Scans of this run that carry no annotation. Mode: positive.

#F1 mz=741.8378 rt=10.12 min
159.116	17
200.953	32
226.950	70
265.961	26
294.931	19
295.225	16
336.925	100
337.919	17
362.926	39
394.224	17
396.294	17
401.944	22
404.915	33
671.556	17

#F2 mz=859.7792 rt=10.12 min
217.074	16
226.950	100
228.976	19
243.942	20
362.923	37
404.921	17
469.365	17
470.322	17
498.892	29
515.900	16
566.873	27
651.862	17
652.772	16
655.424	17

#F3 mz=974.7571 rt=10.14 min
158.965	11
226.950	84
242.926	13
243.951	11
362.923	32
430.910	100
462.872	12
498.890	33
566.894	46
634.868	23
641.341	11
644.591	11
702.856	16
702.871	13

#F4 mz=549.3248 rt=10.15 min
142.938	100
144.929	21
144.989	20
149.133	19
158.964	20
190.922	19
191.101	20
218.925	19
226.952	32
282.317	18
298.926	19
347.197	21
378.894	17
492.557	23

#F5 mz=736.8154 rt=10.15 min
158.962	24
226.952	100
289.146	38
294.934	24
320.180	20
362.926	48
379.011	19
429.277	20
430.914	32
434.281	20
461.371	19
463.357	53
464.362	19
465.369	20

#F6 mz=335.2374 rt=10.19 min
105.071	12
121.097	21
122.069	22
128.107	12
133.099	14
135.081	21
145.102	13
151.111	100
152.114	41
158.109	12
159.129	14
165.127	19
179.143	25
180.144	12

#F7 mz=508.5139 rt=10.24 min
158.965	100
163.940	75
199.135	98
200.111	87
235.137	85
319.174	88
353.153	72
354.369	88
366.894	88
448.291	81
469.329	81
475.287	90
505.378	82
505.767	100

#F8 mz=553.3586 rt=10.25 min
158.962	11
200.951	15
216.923	15
226.952	12
263.194	16
264.196	7
268.259	8
313.181	100
314.186	25
315.176	13
486.261	8
492.548	10
550.622	7
551.636	7

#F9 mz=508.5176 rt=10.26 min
131.011	62
134.049	52
150.124	65
150.935	60
158.986	60
195.164	68
200.950	52
226.949	100
256.259	64
257.258	49
284.294	57
307.901	55
325.179	60
465.360	56

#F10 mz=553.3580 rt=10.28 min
158.963	9
200.946	10
216.923	7
237.109	6
242.140	6
263.196	18
264.212	7
265.965	9
312.175	8
313.180	100
314.184	19
315.182	11
492.557	9
551.332	9

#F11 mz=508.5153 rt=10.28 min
102.056	72
158.962	93
159.968	77
200.962	75
243.952	68
246.154	67
252.961	100
271.308	65
281.068	70
284.290	90
316.973	78
320.872	65
326.339	67
469.326	64

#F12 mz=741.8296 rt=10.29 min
158.968	28
197.978	35
200.925	21
200.951	21
226.953	100
242.949	22
265.965	61
336.928	71
362.936	37
364.287	19
404.914	31
514.893	19
535.346	21
650.862	20

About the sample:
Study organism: Scleractinia
Instrument: maXis
Study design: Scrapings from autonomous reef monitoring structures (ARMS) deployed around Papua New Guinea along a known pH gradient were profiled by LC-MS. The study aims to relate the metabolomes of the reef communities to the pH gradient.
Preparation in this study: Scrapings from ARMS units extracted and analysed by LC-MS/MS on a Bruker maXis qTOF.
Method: maXis qTOF LC-MS
Setting: coral reef with pH gradient, Papua New Guinea
Material: ARMS unit scrapings
Study: Papua New Guinea pH gradient ARMS
